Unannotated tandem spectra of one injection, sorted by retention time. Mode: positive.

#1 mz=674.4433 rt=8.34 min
108.9594	41;
124.9977	78;
184.0741	1000;
185.0758	45;
186.2165	45;
209.0958	42;
272.8855	48;
304.0158	43;
313.9366	46;
321.2498	52;
325.1616	51;
346.9057	42;
364.9517	48;
384.2664	56;
413.2072	69;
422.7701	46;
425.1086	46;
479.1440	45;
486.1689	61;
501.3163	62;
503.3137	42;
562.4467	48;
582.3834	43;
638.1290	51;
663.0995	54;
665.4154	42;
672.4105	46;
674.4479	322

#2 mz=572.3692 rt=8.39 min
104.1083	278;
105.1130	52;
137.1331	53;
146.9846	139;
171.1205	49;
183.0412	60;
184.0742	52;
228.9626	51;
231.9295	53;
314.1496	53;
367.3239	92;
376.3171	47;
377.6965	56;
384.2538	59;
410.0541	47;
425.1360	56;
425.4758	59;
445.2865	74;
450.2278	47;
473.1739	48;
513.2931	417;
514.3104	53;
515.3146	83;
529.2335	57;
529.5007	51;
530.4631	78;
569.3792	79;
572.3729	1000

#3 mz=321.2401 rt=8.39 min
80.9476	130;
91.0517	76;
119.0824	90;
132.9803	62;
149.0958	66;
157.0161	52;
167.1472	70;
191.0067	68;
193.1192	80;
194.9496	56;
224.1019	94;
236.0650	78;
245.0609	80;
264.9334	42;
271.1446	22;
276.0186	58;
279.0026	46;
301.2562	44;
303.6697	64;
306.2611	88;
319.1730	44;
319.2149	154;
321.2420	1000

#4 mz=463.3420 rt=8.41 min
99.0827	379;
184.0723	375;
199.1456	208;
203.1880	208;
217.1975	237;
233.1158	213;
240.9043	251;
267.2213	228;
282.2527	228;
289.2153	228;
295.3168	213;
299.0592	213;
305.2428	318;
317.1248	213;
317.2574	375;
321.2037	223;
339.2300	270;
386.8396	256;
391.1911	246;
425.3022	322;
427.3140	384;
429.3263	218;
444.3261	450;
445.3424	569;
447.3434	853;
448.3219	232;
461.3205	1000;
463.3396	502

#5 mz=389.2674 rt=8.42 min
80.9497	62;
81.0683	68;
109.0300	62;
111.1133	45;
149.0207	65;
151.1571	59;
155.0798	61;
184.0765	86;
207.1743	65;
225.0108	67;
225.1478	68;
229.1561	53;
246.9208	56;
251.1437	59;
297.2590	48;
324.9309	51;
328.0918	86;
329.2042	54;
337.1117	73;
337.2076	142;
370.3251	62;
371.2761	92;
374.2738	54;
380.2462	84;
384.9194	70;
387.1602	48;
387.2539	377;
389.2629	1000

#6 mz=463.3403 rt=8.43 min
91.0494	110;
119.0850	183;
120.0975	108;
159.1155	165;
167.1045	124;
194.9959	110;
225.1832	149;
250.2939	101;
252.0981	108;
286.2693	133;
294.3197	190;
295.3347	140;
317.2486	140;
349.2446	124;
379.2409	108;
387.1938	108;
411.2771	126;
411.3239	261;
427.3241	154;
429.3350	229;
445.3370	245;
446.3338	165;
447.3574	344;
448.3195	115;
460.2590	135;
460.3121	167;
461.3244	1000;
463.3462	626

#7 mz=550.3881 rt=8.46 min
104.1059	435;
109.1031	85;
115.9612	89;
145.1013	85;
184.0417	106;
184.0748	1000;
192.8850	80;
226.1660	94;
252.2032	89;
277.2152	80;
282.0964	82;
293.1818	162;
294.6752	89;
326.1907	129;
332.2873	96;
338.2002	99;
367.2577	89;
382.0170	87;
383.3245	82;
473.3037	89;
477.3107	122;
515.3813	111;
527.4883	92;
527.9988	224;
532.3634	82;
547.3638	275;
548.8268	104;
550.3821	508

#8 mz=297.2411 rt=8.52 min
81.0681	46;
83.0860	62;
91.0506	41;
95.0835	114;
110.1051	77;
123.0770	36;
123.1182	37;
135.1180	67;
141.1258	50;
144.9589	37;
146.1028	62;
155.1037	52;
167.0114	42;
179.0876	42;
180.9589	46;
184.0794	44;
195.1364	78;
197.1974	67;
212.1341	42;
229.0529	36;
247.0813	55;
248.9859	47;
263.2439	59;
279.2283	103;
281.1408	73;
281.2493	37;
293.1762	52;
297.2397	1000

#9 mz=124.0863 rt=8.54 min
78.0327	43;
84.9587	75;
102.9474	53;
124.0861	1000

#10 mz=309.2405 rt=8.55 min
82.9439	134;
109.0998	94;
111.1175	73;
123.0812	137;
140.9894	122;
149.1349	58;
164.8694	100;
165.7941	55;
176.9849	112;
186.0781	97;
187.1478	109;
210.1951	79;
211.9483	55;
217.2034	82;
249.1831	85;
253.2177	58;
262.0344	115;
267.1951	79;
271.1632	115;
299.1967	88;
307.1761	94;
307.2606	94;
309.2439	1000

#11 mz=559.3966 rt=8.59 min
101.8661	88;
132.0079	79;
137.1771	71;
145.1018	77;
162.1272	92;
165.1143	86;
175.0084	79;
184.0717	79;
203.0182	127;
231.0758	77;
235.1333	135;
252.0635	86;
254.0413	112;
323.1156	82;
333.1740	71;
371.2219	75;
404.2622	77;
476.3830	73;
478.3352	92;
497.4945	122;
497.7592	94;
525.3114	122;
538.2854	79;
556.3138	86;
557.3118	142;
557.3702	109;
557.7846	86;
559.4017	1000

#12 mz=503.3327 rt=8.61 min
95.0844	65;
120.0881	71;
131.0857	59;
149.1307	76;
153.0866	69;
179.1439	83;
183.1192	62;
184.0769	105;
202.9524	64;
210.9652	71;
211.1098	79;
259.1725	67;
263.8863	69;
283.1874	76;
307.2917	88;
335.1910	76;
336.8508	72;
347.2161	65;
355.2545	60;
418.2413	95;
425.2735	60;
433.0939	62;
434.3728	60;
441.2847	81;
465.2722	65;
501.3159	214;
501.4038	286;
503.3326	1000

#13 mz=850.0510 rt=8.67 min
162.9447	84;
173.9913	66;
175.1356	65;
178.9018	78;
184.0760	207;
196.0086	79;
223.9260	65;
227.9299	117;
246.9149	63;
293.0714	91;
337.9417	89;
354.0947	63;
395.0227	63;
429.2998	71;
449.9287	68;
478.3268	66;
537.2040	66;
548.9377	73;
552.8806	74;
563.9710	94;
628.5768	71;
675.9882	146;
808.0038	1000;
808.8739	84;
808.9937	81;
810.0068	73;
846.5315	136;
850.0383	87

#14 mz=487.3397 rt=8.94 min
83.0853	97;
95.0847	136;
105.0731	66;
113.0955	82;
135.1150	98;
145.1065	113;
163.1105	82;
173.1306	97;
197.1342	82;
228.0754	68;
278.2263	87;
281.2530	84;
299.2450	66;
300.0548	85;
300.2560	74;
377.2646	149;
391.0691	69;
421.3695	91;
429.8661	68;
431.3524	91;
437.3403	87;
449.3595	118;
468.3567	72;
471.3642	75;
473.3642	253;
485.1143	71;
485.3279	824;
487.3450	1000

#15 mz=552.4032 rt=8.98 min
80.9466	47;
118.9591	63;
125.0003	207;
148.0842	47;
181.0991	71;
183.0431	59;
184.0741	1000;
185.0784	57;
241.1837	53;
244.1384	51;
267.1608	59;
285.0409	54;
305.2500	63;
331.2874	61;
333.8522	52;
411.2453	64;
411.7692	48;
441.2698	51;
478.3462	55;
488.3725	47;
491.3721	63;
515.3736	65;
527.9962	122;
535.4073	90;
536.9952	54;
537.9997	89;
549.3558	70;
549.4028	63

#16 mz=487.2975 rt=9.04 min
263.0466	576;
264.0479	77;
277.2229	35;
319.1093	571;
320.1143	98;
375.1732	1000;
376.1745	216;
431.2355	587;
432.2417	240;
433.2415	60;
485.3217	75;
487.3024	562

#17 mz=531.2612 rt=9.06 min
105.1095	18;
128.9860	18;
130.9917	20;
149.1002	20;
160.0852	21;
169.0206	25;
189.1626	29;
263.0474	72;
289.1100	19;
289.1670	26;
317.9315	19;
319.1048	100;
336.1417	18;
375.1688	132;
391.2159	24;
391.7474	20;
392.2744	20;
415.7412	20;
431.2351	71;
432.2507	39;
449.2269	19;
449.2527	23;
474.3621	30;
487.3001	97;
488.2996	63;
514.3497	22;
529.3497	83;
531.2627	1000

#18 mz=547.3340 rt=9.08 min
263.0462	389;
264.0500	56;
319.1087	381;
320.1111	71;
375.1723	1000;
376.1778	258;
431.2371	426;
432.2336	101;
487.2992	803;
488.3004	306;
489.3065	50;
509.2800	232;
510.2929	49

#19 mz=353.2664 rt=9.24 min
85.1011	29;
112.0296	27;
129.0759	36;
140.0363	39;
147.1101	25;
174.0624	33;
184.0742	250;
190.0747	32;
206.9975	25;
225.0406	27;
230.2528	25;
231.1468	26;
242.0512	26;
254.1346	30;
256.1456	40;
257.1113	33;
258.1679	26;
262.2560	31;
264.2702	75;
273.2298	29;
290.1408	25;
312.1957	33;
331.3175	26;
332.1421	28;
343.2622	33;
343.7971	34;
351.2533	61;
353.2684	1000

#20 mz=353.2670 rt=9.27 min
75.0264	159;
81.0683	178;
99.0811	178;
125.0003	156;
137.0571	148;
160.9753	178;
170.9960	281;
173.0215	211;
174.9874	322;
184.0755	759;
185.0090	263;
189.0075	278;
191.0046	148;
201.0288	144;
205.0130	200;
207.1340	159;
243.0549	193;
261.2625	156;
264.2766	159;
309.1401	163;
311.1525	233;
311.1861	274;
313.1500	256;
314.1611	156;
329.1604	1000;
331.3008	296;
333.1660	267;
351.2519	130

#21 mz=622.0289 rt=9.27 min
140.0754	33;
154.0548	29;
184.0705	106;
211.1442	33;
219.0983	31;
243.9417	40;
246.9143	46;
269.9361	40;
274.9257	36;
277.2241	28;
287.9472	37;
334.9436	29;
337.2039	58;
355.2343	31;
371.2653	74;
373.9609	38;
395.9606	33;
455.9950	31;
478.0006	56;
480.9962	37;
540.0012	78;
541.0112	38;
558.0139	35;
583.3928	35;
619.3742	29;
619.4890	32;
620.4497	29;
622.0308	1000

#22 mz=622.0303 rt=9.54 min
125.0962	31;
126.1002	34;
131.0892	35;
184.0751	101;
186.9623	72;
201.0162	31;
212.9214	31;
225.0412	32;
227.9234	73;
228.9106	33;
232.9869	33;
246.9151	33;
285.9539	66;
290.9296	48;
309.2112	35;
321.2414	58;
343.1968	45;
344.1153	33;
351.9612	37;
393.9647	37;
415.9747	31;
476.9817	28;
478.9900	30;
481.1897	31;
538.7883	31;
540.0060	156;
584.4052	28;
622.0313	1000

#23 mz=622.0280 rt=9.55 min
101.0604	25;
119.0848	34;
125.9896	31;
168.9460	31;
185.0776	29;
219.0751	27;
243.9364	64;
247.9331	26;
287.9528	26;
288.9331	33;
289.9464	26;
343.2239	26;
358.1859	31;
371.9725	36;
393.9694	60;
411.2720	26;
419.1494	26;
457.9668	26;
460.3163	26;
461.2568	37;
478.3270	31;
540.0056	131;
545.4412	26;
619.4184	35;
619.4692	34;
619.5321	29;
620.4588	28;
622.0309	1000

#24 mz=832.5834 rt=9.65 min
86.0960	95;
124.9989	72;
146.9812	331;
184.0728	1000;
185.0735	99;
343.1959	91;
410.7640	270;
411.2636	125;
411.7633	52;
475.3403	72;
478.3294	122;
489.2315	34;
526.3183	41;
624.5099	38;
645.4830	38;
646.4929	86;
647.4968	82;
648.4969	41;
649.5167	111;
650.5156	60;
650.5834	34;
651.5361	42;
769.4822	34;
773.4935	38;
828.5615	171;
829.5552	240;
830.5651	474;
832.5788	767

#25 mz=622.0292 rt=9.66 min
123.9954	58;
187.1494	42;
189.1638	42;
195.0438	39;
227.9229	85;
243.9445	72;
275.0860	50;
287.9457	97;
289.9398	64;
291.9422	62;
311.9471	66;
332.9367	57;
341.2449	52;
343.1935	37;
349.2399	39;
349.9662	71;
379.3371	49;
393.9788	47;
399.2447	48;
475.9928	59;
493.9863	47;
540.0081	105;
589.4787	43;
601.2651	45;
619.7577	41;
620.3106	54;
620.4637	106;
622.0295	1000

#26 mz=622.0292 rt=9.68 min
157.0825	40;
158.1713	47;
185.0797	42;
203.1511	45;
210.9212	39;
226.9147	51;
227.9396	51;
229.9193	60;
245.9350	91;
267.9510	53;
287.1268	51;
288.9575	41;
290.9265	55;
294.1565	44;
304.1869	49;
311.2110	44;
331.9520	133;
351.9662	39;
393.9670	108;
413.9783	65;
414.9813	40;
459.1984	45;
477.9912	87;
540.0005	118;
545.5250	46;
619.4232	39;
620.4441	116;
622.0321	1000

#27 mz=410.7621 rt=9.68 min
85.1002	88;
86.0972	310;
105.1115	92;
124.9962	88;
133.0830	80;
161.1322	73;
163.0151	404;
167.0598	92;
179.0368	80;
184.0725	249;
185.0749	127;
202.1025	88;
213.0650	96;
223.0652	100;
265.2711	92;
311.2933	82;
337.1870	92;
338.2063	80;
343.1599	73;
343.1970	1000;
344.1996	498;
345.1969	80;
361.2026	784;
362.2084	143;
365.1956	76;
373.3134	94;
380.1736	80;
392.7963	100

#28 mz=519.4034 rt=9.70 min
95.0844	173;
109.1004	282;
135.1151	365;
171.1193	259;
173.1008	223;
173.1312	193;
183.0804	186;
184.0779	259;
223.1732	409;
245.1433	173;
277.2216	246;
313.2538	176;
329.2263	193;
371.2929	442;
383.2834	196;
391.3260	183;
405.2989	306;
406.3022	319;
483.3743	233;
499.3811	233;
501.0826	183;
501.3978	1000;
502.3979	628;
503.4041	289;
504.4171	186;
516.3833	319;
517.3799	817;
519.3957	591

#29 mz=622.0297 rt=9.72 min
95.0826	41;
134.9738	41;
154.9588	55;
163.0015	37;
183.9534	42;
184.0713	100;
204.9721	70;
227.9633	42;
243.9514	37;
248.9570	48;
252.9952	38;
274.9287	86;
287.9457	49;
289.9452	54;
290.9210	49;
291.9408	38;
309.2817	40;
312.2527	44;
380.7161	36;
413.9742	56;
420.2510	42;
469.7619	46;
475.9910	68;
540.0038	132;
543.3620	38;
557.1404	42;
587.3556	36;
622.0247	1000

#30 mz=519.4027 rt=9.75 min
81.0682	235;
111.1150	311;
119.0850	277;
131.0830	280;
184.0744	568;
186.1037	193;
189.1614	193;
191.1817	311;
197.0972	231;
209.0115	224;
357.2733	205;
369.2736	227;
385.2701	299;
393.2943	242;
403.2972	197;
406.3078	205;
439.3482	280;
465.3832	235;
483.3846	193;
485.4111	250;
501.3940	636;
502.4061	269;
503.3716	201;
503.4168	636;
504.4215	227;
505.3783	273;
516.3737	364;
517.3688	1000

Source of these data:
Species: Homo sapiens
Acquired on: maXis 4G
Study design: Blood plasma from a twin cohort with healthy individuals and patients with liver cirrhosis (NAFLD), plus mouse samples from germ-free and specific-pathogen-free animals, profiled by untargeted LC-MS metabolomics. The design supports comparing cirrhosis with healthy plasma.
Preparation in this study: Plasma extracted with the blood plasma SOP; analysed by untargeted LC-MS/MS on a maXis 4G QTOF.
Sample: material: blood plasma; clinical group: liver cirrhosis
Data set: Nobel twin study blood plasma
Keywords: blood, serum, twins, NAFLD, Cirrhosis
